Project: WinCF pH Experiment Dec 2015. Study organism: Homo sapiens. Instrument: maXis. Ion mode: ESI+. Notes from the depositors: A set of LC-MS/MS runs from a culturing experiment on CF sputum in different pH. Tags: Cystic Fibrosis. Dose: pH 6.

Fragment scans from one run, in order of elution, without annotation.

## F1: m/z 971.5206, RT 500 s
160.8199|10.1, 184.0691|12.0, 210.2457|9.2, 258.2814|9.5, 263.1379|10.0, 333.1682|13.2, 333.2094|11.5, 334.2833|24.1, 335.1603|11.1, 335.2171|100.0, 336.2215|41.2, 336.2955|8.6, 337.1046|30.1, 337.2249|12.7, 537.5020|8.6, 581.2251|9.1, 637.3054|40.9, 638.3038|31.5, 639.3197|10.9, 659.2910|73.6, 660.2864|32.7, 675.2916|8.8

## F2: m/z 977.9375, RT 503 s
324.2455|9.9, 325.2450|9.9, 337.2217|13.2, 339.2512|15.6, 339.2735|14.2, 340.1545|9.7, 340.3452|12.0, 340.3855|9.6, 341.1231|9.9, 341.3032|40.5, 341.3918|10.9, 342.3153|20.9, 365.1254|10.0, 447.3300|11.4, 637.2963|100.0, 638.3076|25.5, 639.3113|14.0, 654.3159|13.3, 659.2844|56.2, 660.2888|34.4, 661.2825|12.0, 916.5115|10.0

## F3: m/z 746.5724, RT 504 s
104.1075|3.8, 122.1066|2.3, 151.1162|2.3, 163.9967|2.2, 165.1775|2.2, 169.2053|2.8, 184.0712|100.0, 185.0746|5.3, 186.0763|3.5, 204.0825|2.3, 218.1944|2.3, 339.3056|2.4, 340.2900|2.2, 341.3046|2.6, 601.5063|2.1, 602.4982|4.7, 605.5493|18.2, 606.5483|12.0, 607.5639|3.2, 709.3751|2.8, 743.5680|3.5

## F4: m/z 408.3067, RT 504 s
49.0195|11.6, 94.0248|10.8, 95.0840|12.5, 98.9829|14.1, 108.0783|11.6, 119.0875|11.7, 123.0619|13.2, 136.0757|10.8, 150.0862|18.0, 154.9946|11.7, 164.1030|23.1, 166.1190|14.9, 184.0696|100.0, 185.0794|17.1, 222.1085|19.3, 248.1557|19.4, 250.1733|49.5, 251.1757|13.2, 264.2656|36.7, 265.2679|16.3, 295.1086|12.3, 355.1955|11.7

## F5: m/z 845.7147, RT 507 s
117.0549|10.1, 184.0703|100.0, 184.1040|11.9, 185.0746|10.5, 186.0621|11.5, 193.1046|11.5, 204.0893|10.3, 208.1380|12.9, 209.0741|12.3, 213.1264|10.9, 213.1525|10.5, 349.2708|10.5, 451.3634|10.3, 459.2448|12.7, 478.5158|16.0, 538.6176|10.9, 546.2803|11.3, 554.2311|10.3, 634.5881|10.1, 662.6108|12.1, 842.6696|11.9, 843.6742|18.4

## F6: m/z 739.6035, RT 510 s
124.9962|4.6, 146.9783|5.0, 184.0717|95.2, 184.1085|5.5, 185.0720|33.3, 186.0766|20.8, 250.1764|7.0, 287.2993|5.1, 331.1763|4.7, 377.2891|8.1, 381.2926|100.0, 382.3009|24.1, 423.3481|4.7, 428.3299|5.4, 599.4761|4.7, 600.5226|5.5, 601.5135|8.2, 682.4756|16.0, 683.4785|5.0, 735.5695|5.5, 736.5853|11.9, 737.5952|5.0

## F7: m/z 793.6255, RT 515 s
124.9974|6.4, 138.0546|4.2, 184.0715|100.0, 185.0729|19.0, 186.0758|6.8, 204.0831|8.8, 221.1740|26.7, 222.1758|6.4, 250.1766|22.8, 251.1800|5.6, 266.1652|13.4, 267.1759|4.3, 294.2115|4.4, 406.2855|7.7, 408.3069|5.2, 605.5568|4.8, 606.5711|5.8, 651.5488|6.7, 653.5477|6.0, 735.5240|5.6, 789.6247|6.8, 791.6387|4.1

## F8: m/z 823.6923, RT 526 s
107.9689|4.6, 150.0674|4.3, 183.8912|4.6, 184.0716|100.0, 185.0739|10.9, 186.0780|6.3, 188.1234|4.6, 196.1165|3.9, 204.0896|3.9, 219.1705|3.8, 394.3054|3.8, 419.3051|4.0, 420.3819|4.0, 423.3429|30.4, 423.7595|4.6, 424.3460|12.8, 461.3038|4.0, 463.3074|5.0, 464.3332|4.3, 465.3275|4.0, 581.4017|4.4, 641.5938|4.0

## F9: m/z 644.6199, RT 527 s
139.1397|10.8, 140.0699|14.3, 177.0915|14.3, 193.1210|12.4, 194.1335|10.6, 252.2591|12.2, 258.2779|12.0, 264.1512|13.9, 275.2408|10.8, 286.3083|100.0, 287.3052|30.2, 302.1544|12.2, 304.1966|10.8, 337.1981|14.9, 339.2857|11.2, 360.2864|11.2, 363.2497|11.2, 395.3279|11.0, 469.4054|12.8, 477.2944|11.0, 502.5094|12.2, 641.4419|13.9

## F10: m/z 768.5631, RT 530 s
133.0929|8.1, 146.9749|13.9, 164.0049|10.5, 184.0702|100.0, 185.0740|14.3, 186.0778|9.2, 188.0878|8.4, 204.0855|8.3, 231.1853|9.7, 286.3198|7.0, 366.1385|7.1, 409.2433|7.5, 454.3163|7.8, 458.2784|7.8, 623.5102|14.7, 624.5104|18.7, 625.4999|16.1, 627.5327|8.4, 628.5289|12.6, 629.5383|9.6, 673.6366|8.5, 711.5179|9.5

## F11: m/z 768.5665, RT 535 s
146.9842|9.6, 164.0034|30.9, 174.0495|11.5, 184.0717|100.0, 184.2176|9.9, 185.0684|12.1, 187.0860|12.7, 204.0896|15.8, 339.2816|9.5, 599.4810|9.8, 605.5574|9.6, 620.4412|11.8, 624.5027|18.6, 625.5178|17.2, 627.5341|24.1, 628.5381|12.3, 629.5410|10.4, 711.5376|11.7, 711.6861|11.8, 712.5190|9.6, 713.4479|9.5, 768.5726|20.7

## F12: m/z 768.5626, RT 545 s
115.0891|8.2, 123.1172|12.7, 146.9786|18.6, 164.0100|9.0, 184.0718|100.0, 184.2258|8.5, 204.0825|10.0, 341.3059|9.2, 367.3408|8.4, 395.1036|8.0, 414.2784|11.3, 442.2500|7.9, 493.2531|8.2, 561.4818|7.8, 624.5154|12.9, 625.5092|19.4, 627.5345|35.3, 628.5372|24.6, 710.5239|8.5, 712.5361|12.0, 713.4377|8.0, 768.5596|29.6

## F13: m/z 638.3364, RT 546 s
124.0895|26.4, 165.1086|39.5, 215.1485|23.7, 234.1480|33.1, 243.1767|31.9, 264.2840|22.8, 271.2058|32.8, 279.1114|65.3, 280.0925|22.5, 280.1494|21.9, 286.3085|22.5, 316.1317|21.6, 335.1745|99.7, 453.1150|24.6, 478.3218|23.7, 509.1859|100.0, 510.1957|24.6, 565.2427|90.0, 621.3143|83.0, 622.3067|52.3, 623.3204|39.8, 636.1402|21.9

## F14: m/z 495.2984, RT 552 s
114.0910|9.3, 121.0656|8.6, 132.1028|8.6, 137.0911|8.0, 185.0739|8.1, 185.1280|7.7, 186.1844|8.5, 199.0618|8.4, 241.1383|7.7, 242.2866|11.8, 243.2792|8.8, 255.2332|8.8, 255.2903|7.6, 276.1986|8.8, 299.2489|8.1, 304.3047|8.6, 308.3232|7.7, 325.3385|9.0, 341.0059|7.8, 345.1558|8.0, 493.2970|11.3, 495.2995|100.0

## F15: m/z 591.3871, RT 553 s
95.0840|12.5, 105.0699|10.2, 121.1180|10.5, 130.1631|10.3, 140.0637|17.8, 193.1212|10.3, 219.2097|10.2, 233.0449|10.2, 291.2487|12.2, 304.1413|11.9, 311.3146|10.7, 417.2530|14.6, 418.2799|12.0, 471.3347|25.2, 479.2705|23.7, 479.3773|11.5, 480.2478|11.4, 524.5285|10.7, 529.3886|10.7, 531.3736|14.1, 532.3556|13.7, 591.3837|100.0

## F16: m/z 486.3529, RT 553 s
109.1022|14.2, 111.1158|13.8, 118.0877|11.5, 122.1067|13.0, 132.1004|12.6, 144.1268|12.6, 168.0617|10.7, 179.1755|12.4, 189.0869|13.6, 231.2034|11.1, 262.1068|27.4, 305.1262|16.5, 320.2912|11.5, 333.1620|11.3, 340.3377|12.6, 374.2288|70.5, 375.2335|37.9, 416.7293|15.1, 440.3866|11.1, 441.2590|10.9, 442.3412|11.8, 486.3597|100.0

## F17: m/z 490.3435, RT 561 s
105.0723|13.5, 127.1288|17.3, 149.1366|13.3, 181.1015|14.7, 192.1066|15.1, 225.1833|13.3, 249.0713|21.8, 259.1936|13.3, 305.1308|45.3, 312.3303|14.0, 361.1891|100.0, 362.1909|20.0, 376.2297|14.0, 379.2744|16.0, 417.2560|44.0, 418.2537|25.6, 422.3419|20.2, 431.3506|14.2, 433.3451|20.9, 441.3901|15.1, 474.3185|16.0, 487.3613|18.9

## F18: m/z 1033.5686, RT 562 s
410.4694|6.0, 411.4722|5.3, 413.2648|100.0, 414.2664|21.6, 415.2748|2.7, 621.3124|2.5, 622.3201|2.4, 643.2909|53.3, 644.3012|22.5, 645.2952|4.0

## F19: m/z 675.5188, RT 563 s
105.0661|7.1, 121.1031|10.6, 149.0230|31.0, 199.1717|6.7, 271.2016|14.4, 286.3047|21.1, 287.3213|9.2, 321.3102|7.6, 335.1812|10.0, 338.3325|34.1, 377.2679|7.9, 509.1850|21.1, 510.1825|10.4, 511.1926|7.0, 565.2377|15.2, 566.2578|7.4, 621.3035|15.6, 622.3141|10.0, 628.1765|9.7, 633.6693|7.7, 673.5045|12.1, 675.5211|100.0

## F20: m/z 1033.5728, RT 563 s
109.1010|9.2, 393.3281|8.8, 410.4650|35.0, 411.2258|11.1, 411.4770|18.8, 412.4762|8.0, 413.1065|7.9, 413.2635|100.0, 414.2690|27.7, 414.3383|8.5, 415.2723|8.4, 415.3003|13.0, 417.3238|12.0, 572.4014|11.2, 598.5737|8.2, 621.3235|13.1, 643.2966|71.3, 644.3000|19.1, 645.2997|11.5, 646.3090|7.8, 725.5594|8.5, 828.5597|7.5

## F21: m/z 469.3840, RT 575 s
120.0854|5.6, 125.1570|5.8, 133.0885|7.3, 133.1077|6.8, 144.0959|6.8, 165.1648|5.7, 179.1798|6.9, 221.2237|5.8, 244.1573|6.3, 247.1391|5.8, 267.2883|5.7, 322.3499|9.3, 327.9936|6.2, 340.3690|6.4, 355.3494|7.0, 368.3586|5.7, 369.3535|5.9, 395.3442|7.0, 466.5127|6.0, 466.5430|12.0, 467.2635|6.4, 469.3851|100.0

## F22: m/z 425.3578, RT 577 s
100.0772|15.0, 111.0077|15.2, 111.0475|12.2, 112.1058|15.0, 123.1158|13.2, 132.1072|14.1, 151.1431|20.1, 184.0727|14.3, 186.2302|12.9, 207.1354|16.9, 214.2423|12.7, 241.2089|14.1, 242.2877|15.2, 284.3318|12.2, 301.2878|12.0, 308.3193|12.5, 324.3241|13.6, 365.3227|13.6, 367.3548|14.6, 388.1984|15.9, 403.3249|14.3, 425.3600|100.0

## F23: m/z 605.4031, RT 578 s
125.0947|5.0, 133.0595|4.0, 161.0563|5.9, 207.0650|5.8, 208.0579|6.6, 208.1038|4.2, 225.0716|37.7, 226.0771|6.0, 233.0785|5.5, 262.2680|5.2, 322.1603|6.0, 433.2442|8.1, 433.2587|5.8, 434.3015|5.0, 489.3110|4.4, 493.2729|10.5, 494.2744|8.3, 545.3802|14.7, 546.3793|5.2, 602.4487|10.7, 603.4467|4.3, 605.4057|100.0

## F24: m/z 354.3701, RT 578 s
95.0781|8.5, 97.1009|6.9, 102.0922|13.3, 109.1038|10.3, 125.0008|11.3, 141.0859|6.8, 166.0656|8.5, 184.0710|100.0, 185.0673|11.4, 209.2065|8.3, 231.1220|9.2, 237.1111|7.7, 240.2314|7.5, 264.2673|38.9, 265.2704|10.1, 266.2656|11.0, 284.2927|23.0, 285.2927|16.3, 287.1769|7.6, 289.1729|10.7, 352.3529|8.2, 354.3692|65.4

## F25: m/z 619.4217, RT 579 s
95.0909|18.2, 97.1029|12.8, 104.1063|15.7, 110.0735|13.5, 149.0609|13.9, 150.1453|14.6, 191.0632|12.8, 220.1222|14.4, 223.2003|15.2, 230.1345|14.8, 286.3032|22.9, 305.2346|13.0, 401.4191|17.7, 502.4081|13.7, 520.5844|14.6, 559.3939|49.8, 559.4865|13.5, 560.4008|18.4, 562.4515|20.2, 617.4501|20.4, 617.6316|15.0, 619.4171|100.0

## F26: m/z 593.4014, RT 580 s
109.0725|7.6, 140.0652|8.1, 166.0960|8.0, 177.0531|11.4, 182.0678|7.8, 195.0667|7.9, 213.0742|21.1, 213.1090|8.9, 220.1397|9.8, 345.3252|7.8, 419.2344|9.9, 421.2627|9.7, 479.2595|19.5, 481.2685|8.4, 531.3625|9.7, 531.4041|12.4, 533.3672|20.4, 533.3978|22.9, 534.3743|9.0, 590.5065|8.3, 591.3875|54.2, 593.4021|100.0

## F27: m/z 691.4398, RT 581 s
123.1193|5.9, 184.0718|7.4, 195.0600|5.4, 233.0829|9.2, 234.0952|6.4, 251.0909|43.0, 252.0887|5.6, 269.0988|9.4, 270.1017|7.2, 279.1528|6.3, 281.1198|5.9, 325.1638|21.0, 334.1524|6.8, 371.2325|7.5, 549.4808|8.0, 550.4777|8.4, 551.4910|6.4, 631.4204|12.0, 633.4300|5.4, 688.4636|19.4, 689.4861|15.2, 691.4381|100.0

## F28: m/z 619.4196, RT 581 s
104.1063|13.9, 110.0714|15.1, 207.2186|13.7, 209.2266|15.8, 221.2326|16.6, 235.1225|13.9, 237.1353|14.1, 254.2875|21.6, 258.2687|14.6, 282.2843|15.3, 331.9768|15.8, 337.2497|13.9, 345.3661|17.0, 487.3497|14.4, 499.3733|20.9, 513.5056|14.6, 514.6053|14.6, 559.4050|48.4, 559.5171|19.2, 561.4323|22.8, 617.4141|14.1, 619.4264|100.0

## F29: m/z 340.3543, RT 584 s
88.0756|5.5, 95.0876|4.3, 105.0695|3.2, 109.0598|4.6, 109.1158|3.3, 121.0979|3.5, 124.1179|3.2, 125.0031|4.3, 130.1605|3.6, 144.1407|3.4, 158.1532|3.3, 159.0946|3.5, 163.1140|5.3, 184.0703|4.6, 218.0675|4.1, 236.1225|3.9, 264.2633|3.6, 269.3323|4.0, 284.2946|3.5, 296.1467|3.5, 338.3386|6.2, 340.3545|100.0

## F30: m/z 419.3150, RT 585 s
107.0818|7.3, 123.0902|8.5, 149.0228|20.8, 157.0850|7.5, 159.1247|8.1, 168.1463|7.4, 171.1368|8.5, 184.0694|11.0, 227.0861|7.7, 236.0614|9.1, 238.0731|7.4, 251.0777|100.0, 252.0846|14.8, 291.1475|7.5, 307.3035|8.9, 308.1489|19.7, 309.1602|29.0, 337.3397|8.8, 350.1943|40.0, 361.2371|7.7, 375.2946|8.8, 417.3315|18.0

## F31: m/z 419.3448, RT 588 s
91.0611|4.6, 118.0878|4.4, 125.0839|4.4, 149.0175|6.0, 184.9823|5.6, 211.0368|5.1, 238.0768|4.0, 240.0839|4.4, 251.0803|100.0, 252.0870|19.6, 254.1359|4.8, 266.1040|8.0, 279.1193|4.2, 293.1321|4.5, 294.1439|5.3, 308.1519|22.0, 309.1567|8.9, 310.1651|4.8, 311.1682|4.5, 315.1929|5.4, 350.2001|22.8, 351.2029|8.3

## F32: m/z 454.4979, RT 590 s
109.0976|18.1, 123.0863|10.8, 131.0858|8.9, 171.0075|11.3, 184.0702|8.8, 212.2325|8.9, 226.2552|26.7, 227.1111|10.8, 227.2513|10.2, 254.2774|17.2, 258.2746|26.4, 319.2384|8.9, 335.2740|9.3, 339.1546|9.2, 339.3743|11.3, 362.3439|8.9, 378.4089|8.9, 382.3459|9.5, 437.4939|10.3, 438.4911|8.8, 452.3995|9.0, 454.4979|100.0

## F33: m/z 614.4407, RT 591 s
109.1030|12.6, 118.0819|19.5, 124.1116|13.5, 151.1020|13.0, 163.1526|12.4, 223.0551|20.0, 228.1186|15.3, 256.1293|12.4, 257.2397|13.2, 260.0736|13.4, 263.1765|12.2, 285.0162|13.2, 287.1783|12.2, 298.0805|12.2, 299.0580|12.8, 313.2588|23.9, 356.0992|13.4, 369.3578|13.5, 446.2635|12.4, 502.3169|15.8, 611.4612|12.4, 614.4387|100.0

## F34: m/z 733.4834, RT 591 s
133.0893|3.3, 136.1175|3.1, 184.0709|100.0, 184.1165|3.6, 185.0755|11.1, 186.0821|3.3, 207.1069|3.1, 207.2185|3.1, 280.0974|3.0, 291.3166|4.0, 327.3278|3.0, 336.2244|3.1, 339.2891|3.3, 562.3434|3.1, 575.4857|3.9, 590.5447|4.1, 591.5302|3.2, 669.5925|3.0, 673.4368|3.1, 730.5498|3.6, 731.6675|3.9, 733.4786|19.6

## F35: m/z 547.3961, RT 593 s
91.0532|34.8, 98.0709|44.2, 118.0852|37.6, 149.0243|38.7, 177.1286|36.5, 184.0626|42.0, 262.2548|37.0, 363.1592|40.3, 419.2422|49.2, 427.3446|41.4, 429.3705|61.9, 475.3421|37.0, 487.3745|65.2, 488.3811|69.7, 489.3965|74.1, 489.4580|82.9, 504.3721|38.1, 508.5529|100.0, 509.5349|35.4, 544.5541|50.3, 545.3652|50.9, 545.4256|36.5

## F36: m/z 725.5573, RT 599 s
132.1026|11.3, 146.9847|18.6, 174.1463|14.0, 184.0711|15.3, 185.0741|11.3, 263.0997|10.7, 279.0926|12.6, 286.3215|10.6, 297.0871|18.1, 352.3518|11.1, 380.3526|9.9, 398.3724|13.6, 439.4967|13.8, 440.3990|10.3, 542.4883|49.7, 543.4944|20.5, 544.5175|10.8, 666.4850|100.0, 667.4897|32.2, 668.4917|12.0, 721.5161|9.9, 725.5589|58.9

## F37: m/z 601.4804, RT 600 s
95.0882|9.3, 101.0583|7.3, 118.0812|7.3, 132.1030|8.9, 175.1440|8.0, 183.0702|6.9, 211.0569|7.7, 225.0733|10.8, 255.1255|8.1, 258.2723|7.3, 270.1697|8.0, 309.1410|7.6, 311.2920|22.9, 312.2960|16.2, 321.2390|72.9, 322.2462|29.8, 335.1252|7.9, 438.4916|7.3, 599.5352|11.7, 599.5846|7.7, 599.6425|13.8, 601.4786|100.0

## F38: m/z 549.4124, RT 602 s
137.0537|17.3, 137.1306|20.1, 149.0584|18.0, 251.1649|19.2, 254.2910|17.3, 403.2093|21.4, 412.3540|17.3, 413.3781|21.1, 427.3680|17.3, 427.3991|19.8, 487.3759|54.8, 488.3729|23.2, 488.4280|19.8, 489.3903|36.2, 490.3952|28.5, 503.4015|18.3, 508.5494|36.2, 509.5465|21.7, 546.3688|25.4, 547.3914|100.0, 547.4776|44.0, 549.4125|50.8

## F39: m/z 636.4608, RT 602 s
109.0954|14.8, 124.0836|15.2, 125.0847|24.1, 162.1056|17.0, 265.2722|34.3, 291.2589|22.9, 297.1339|15.5, 327.1982|17.3, 368.3104|30.9, 369.3068|22.9, 370.3442|17.5, 400.3720|15.5, 502.3835|100.0, 503.3930|59.3, 508.5501|62.5, 575.4269|22.7, 575.4632|15.5, 576.4399|17.3, 633.4211|21.1, 633.4713|28.2, 634.4421|19.8, 634.4705|18.4

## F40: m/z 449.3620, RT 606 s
95.0846|69.5, 109.1002|81.7, 111.1194|69.5, 121.1077|71.9, 123.1199|69.5, 135.0789|80.5, 137.0499|70.7, 149.0212|90.2, 192.0684|59.8, 195.1693|67.1, 214.2465|62.2, 224.0903|65.9, 238.2463|84.1, 242.2860|58.5, 251.0278|58.5, 285.1554|100.0, 366.8692|64.6, 387.3694|78.0, 419.2883|64.6, 433.3794|69.5, 447.3770|62.2, 449.3653|100.0

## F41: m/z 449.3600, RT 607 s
109.0580|51.1, 115.0740|48.9, 124.0828|47.9, 149.0233|69.1, 155.1753|56.4, 158.9622|57.5, 159.1076|47.9, 242.2784|50.0, 259.0903|57.5, 285.9869|58.5, 308.1170|50.0, 316.3437|53.2, 332.3135|67.0, 359.2535|85.1, 360.2905|54.2, 377.1505|60.6, 387.3529|71.3, 393.1770|60.6, 398.3340|55.3, 405.2636|48.9, 447.2826|100.0, 447.3566|53.2

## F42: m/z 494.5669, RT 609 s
125.0885|8.6, 133.0692|6.9, 179.1326|6.8, 212.2083|7.9, 238.2582|10.9, 242.2883|7.0, 253.0947|8.0, 263.2873|8.4, 270.2747|7.1, 271.2725|7.1, 294.3123|16.3, 318.3188|7.5, 352.1203|7.1, 354.3359|9.1, 372.2802|6.9, 378.4195|6.9, 451.3849|10.2, 453.4035|7.2, 478.4655|11.4, 481.2616|7.4, 492.4543|10.9, 494.5687|100.0

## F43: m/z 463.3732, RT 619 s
134.9995|60.0, 170.1920|54.0, 184.1149|56.0, 212.1923|72.0, 213.2019|55.0, 218.9115|53.0, 223.0576|65.0, 237.1121|68.0, 242.2797|61.0, 263.1862|58.0, 268.2967|56.0, 270.3095|53.0, 336.2790|61.0, 364.2445|57.0, 406.3889|55.0, 413.4890|58.0, 415.3344|84.0, 428.1205|76.0, 436.3077|54.0, 447.4106|63.0, 461.3947|84.0, 463.3680|100.0

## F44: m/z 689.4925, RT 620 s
109.0788|17.1, 167.0731|15.2, 195.1765|14.9, 208.1065|13.3, 216.0677|15.9, 223.0568|34.4, 255.2202|13.7, 267.1127|15.2, 268.2153|14.2, 285.0114|15.7, 339.0334|14.7, 355.0735|16.1, 356.0780|24.1, 359.0312|15.7, 375.0724|15.4, 394.4433|16.4, 431.1037|14.5, 516.5595|14.9, 630.4784|13.3, 687.4735|20.0, 687.6829|13.7, 689.4874|100.0

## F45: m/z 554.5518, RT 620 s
97.0995|14.3, 109.1065|18.3, 226.2521|15.2, 254.2723|15.3, 264.2696|14.7, 266.2883|15.5, 270.2744|65.3, 271.2858|17.1, 282.3167|21.4, 296.3268|11.5, 298.3047|12.5, 311.2919|100.0, 312.2947|21.2, 372.3401|18.7, 493.5477|11.5, 508.5503|26.1, 509.5393|11.7, 510.5486|12.1, 535.5714|18.4, 551.6345|25.0, 552.6348|21.1, 554.5520|78.4

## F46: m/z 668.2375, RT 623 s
110.1093|18.5, 112.0851|21.2, 126.1043|26.0, 148.0848|22.7, 179.1750|24.5, 191.1516|20.6, 283.2712|17.9, 286.3172|20.0, 335.2165|19.7, 355.0679|30.6, 380.3164|20.3, 383.3286|20.6, 422.8406|20.9, 427.2956|19.7, 446.3867|17.9, 471.1706|21.2, 473.4599|21.2, 482.5376|20.0, 509.5458|18.2, 539.5916|18.8, 665.4549|27.3, 666.5983|100.0

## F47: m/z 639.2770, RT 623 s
130.1568|14.2, 132.1031|14.8, 147.1136|13.1, 181.0456|25.3, 193.0379|15.6, 209.0793|24.2, 215.1389|33.8, 223.0512|43.1, 225.0759|12.5, 243.1750|13.0, 253.0695|62.9, 259.0261|14.2, 264.2695|12.7, 271.2042|70.8, 279.1137|100.0, 280.1163|21.0, 281.1286|20.4, 335.1725|63.2, 336.1848|13.4, 508.5446|37.0, 509.5464|24.8, 639.2693|25.9

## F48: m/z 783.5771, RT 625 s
146.9818|14.3, 166.1021|5.8, 184.0721|100.0, 185.0640|7.6, 223.1302|6.4, 248.2449|5.9, 249.2670|5.5, 264.2740|5.6, 279.2545|5.4, 379.1552|5.9, 407.3457|5.4, 522.5995|6.8, 524.3677|8.2, 579.5607|5.7, 597.4769|7.4, 677.4072|6.5, 712.4057|5.5, 721.5051|6.4, 725.5304|5.9, 780.5646|8.8, 781.5583|12.0, 781.6142|5.8

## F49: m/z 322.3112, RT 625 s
109.0981|10.7, 111.0628|8.9, 111.0900|11.2, 112.0833|7.4, 127.0417|14.4, 130.0891|9.3, 139.0750|11.2, 149.1345|8.1, 151.1098|8.6, 158.0771|11.0, 161.0907|13.1, 162.0382|13.1, 163.1104|8.1, 164.9205|8.8, 193.0947|10.3, 211.0548|9.1, 216.0953|9.6, 248.1134|7.7, 259.1846|14.4, 263.1361|7.2, 275.1602|8.8, 322.3115|100.0

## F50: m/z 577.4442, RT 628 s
109.1207|13.1, 123.1141|12.9, 143.1671|12.0, 165.1091|14.2, 256.2626|15.4, 268.3009|13.6, 282.3079|12.7, 302.1487|12.4, 372.0383|12.0, 391.1588|12.5, 455.3817|16.3, 457.3990|15.4, 513.1016|11.8, 515.4102|48.2, 516.4143|24.5, 517.4155|37.1, 518.4319|20.6, 520.5882|27.4, 545.5809|12.5, 556.5522|12.0, 575.4442|100.0, 577.4384|88.5

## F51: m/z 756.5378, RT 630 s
118.0844|10.3, 151.0304|5.8, 151.1453|5.8, 184.0706|100.0, 225.0731|11.6, 233.2275|5.9, 249.1207|6.4, 264.1199|11.1, 276.1482|10.1, 286.2975|6.5, 307.0773|6.5, 320.1577|12.1, 346.1488|8.5, 356.2935|6.6, 417.3780|6.2, 456.4492|6.2, 522.5787|9.6, 689.5266|6.6, 696.4788|8.4, 698.4714|6.7, 754.5027|7.4, 756.5408|43.2

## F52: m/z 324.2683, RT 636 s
119.0895|14.7, 125.0921|15.4, 126.0299|10.9, 140.0444|14.7, 149.1211|10.0, 159.0772|12.1, 159.0972|10.5, 168.1387|15.0, 182.0352|10.5, 184.2008|12.7, 188.1174|12.1, 193.0766|10.9, 234.0439|13.0, 238.1247|10.0, 240.1229|12.7, 267.1186|14.1, 282.1532|10.5, 282.3037|14.1, 286.3078|16.1, 312.9155|13.2, 322.3038|13.6, 324.2711|100.0

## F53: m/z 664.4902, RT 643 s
119.0829|14.5, 124.0835|14.2, 126.0882|11.4, 133.0609|13.1, 165.1128|12.8, 204.1344|11.4, 276.1221|37.9, 282.3206|13.2, 294.1322|16.5, 322.3148|16.1, 351.3319|11.7, 380.3472|18.2, 396.3405|40.7, 397.3405|19.3, 511.5618|11.3, 530.4182|100.0, 531.4181|28.4, 532.4266|11.3, 661.4706|14.9, 661.6434|13.7, 662.4708|15.1, 664.4996|11.7

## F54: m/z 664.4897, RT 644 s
112.0867|23.0, 124.0848|12.8, 204.1352|16.1, 233.1132|15.0, 248.1428|11.0, 264.2765|13.6, 265.2862|11.7, 266.1431|11.3, 276.1164|50.1, 277.1241|22.9, 282.3018|16.3, 294.1313|21.9, 381.3504|14.6, 396.3427|36.2, 454.5360|13.8, 480.4872|11.5, 530.4135|100.0, 531.4099|19.1, 661.4828|18.3, 661.6333|20.4, 662.4735|16.3, 662.6008|14.5

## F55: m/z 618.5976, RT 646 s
133.0871|14.7, 264.2638|70.0, 282.2747|28.6, 307.3033|20.3, 308.2940|21.3, 309.2922|20.8, 310.3022|16.7, 315.0572|33.7, 316.0593|17.8, 325.3148|40.7, 333.0621|24.5, 336.3232|33.4, 337.3275|30.4, 353.3546|42.1, 521.2214|100.0, 522.2252|41.2, 523.2136|41.9, 524.2288|20.4, 559.5031|24.9, 615.5464|17.6, 616.5745|40.1, 618.5887|41.0

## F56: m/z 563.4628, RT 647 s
124.0909|15.6, 139.1193|11.2, 149.0211|10.8, 252.2746|13.8, 268.2993|12.9, 282.3157|33.4, 283.3091|15.9, 284.2922|11.7, 286.3050|16.9, 327.3308|13.5, 501.3831|11.8, 501.4234|21.6, 503.4474|40.6, 505.4460|12.0, 520.5814|46.0, 548.5782|12.7, 560.4966|12.0, 561.4185|28.3, 561.4570|38.4, 561.5085|12.4, 561.5723|18.0, 563.4661|100.0

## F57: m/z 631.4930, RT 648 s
49.9565|12.9, 124.0888|24.5, 148.0824|12.0, 149.0832|17.1, 153.0634|12.5, 204.0862|12.0, 205.2010|12.0, 263.2324|16.0, 341.1060|12.5, 363.1654|12.3, 462.2124|14.9, 464.5360|12.5, 473.4187|13.8, 528.5129|13.8, 531.4556|13.1, 543.5148|12.3, 568.4670|12.7, 571.4660|14.4, 576.5052|18.4, 614.5594|12.7, 628.6377|14.4, 631.4908|100.0

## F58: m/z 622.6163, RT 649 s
250.2505|11.6, 252.2696|14.3, 253.1330|7.9, 264.2668|100.0, 265.2726|23.8, 266.2776|7.1, 282.2792|36.5, 282.3116|10.6, 283.2831|18.0, 315.0557|10.2, 317.0522|10.5, 335.0613|24.0, 336.3601|10.9, 340.3505|6.8, 352.3373|6.6, 523.2281|28.0, 524.2313|13.0, 574.6297|7.1, 579.2958|8.5, 604.6388|7.4, 619.4732|6.8, 619.6072|11.2

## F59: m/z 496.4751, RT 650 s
109.1020|18.6, 124.0809|14.9, 153.1297|15.1, 165.0119|15.6, 239.1024|14.0, 240.2658|14.0, 241.1417|14.2, 268.2953|14.7, 327.1955|14.5, 327.3573|15.6, 353.1127|15.4, 378.4117|25.0, 394.4063|14.9, 422.3960|41.3, 423.3983|38.1, 424.4072|20.0, 453.3774|14.0, 478.4699|25.0, 479.5251|15.6, 494.2653|18.3, 494.5580|100.0, 496.4762|24.8

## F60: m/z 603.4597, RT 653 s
124.0826|11.5, 125.0793|16.5, 125.1191|13.3, 127.1508|11.1, 161.1301|10.9, 207.1298|13.1, 264.2619|13.3, 267.1096|11.1, 274.0485|12.5, 301.1430|13.5, 303.2223|12.5, 331.1441|11.5, 444.2961|13.1, 483.4014|22.5, 483.4266|19.5, 484.4256|14.5, 517.4728|11.9, 543.4306|54.9, 543.5792|11.3, 545.4507|32.8, 601.4926|16.1, 603.4537|100.0

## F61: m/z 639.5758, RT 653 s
95.0821|12.4, 102.1260|11.9, 105.0353|16.7, 121.1071|13.0, 138.0236|12.6, 163.0866|13.5, 270.1397|14.6, 286.3116|18.3, 334.2989|11.7, 336.3666|11.9, 337.3627|12.6, 369.4075|14.9, 373.3804|11.7, 510.5634|17.4, 524.4012|14.0, 537.4881|14.4, 578.4573|12.8, 597.3663|12.6, 636.5029|18.3, 636.6031|13.0, 637.4831|20.1, 639.5804|100.0

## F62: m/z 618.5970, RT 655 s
144.1103|17.0, 247.2404|24.5, 262.2391|16.6, 264.2651|58.2, 282.2777|19.3, 308.2981|24.1, 325.3165|29.0, 333.0681|30.4, 336.3259|68.8, 337.3283|19.3, 353.3493|32.1, 521.2177|37.7, 556.4490|15.6, 557.4833|18.9, 558.4527|19.1, 558.4948|17.8, 559.5073|26.8, 575.4399|16.8, 615.5602|15.8, 616.4661|16.2, 616.5716|100.0, 618.5950|56.2

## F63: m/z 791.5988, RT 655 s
111.1000|8.3, 125.0062|9.3, 152.1495|7.8, 184.0722|100.0, 223.0578|8.5, 236.9337|10.7, 238.0844|10.1, 355.0746|9.9, 429.1170|10.4, 493.3873|8.2, 522.5877|18.6, 529.4670|8.2, 648.6429|12.5, 727.6852|8.5, 787.6296|13.8, 788.5103|7.7, 788.6172|13.0, 788.6658|10.9, 789.5500|31.3, 789.6038|21.0, 789.6207|19.4, 791.5978|23.9
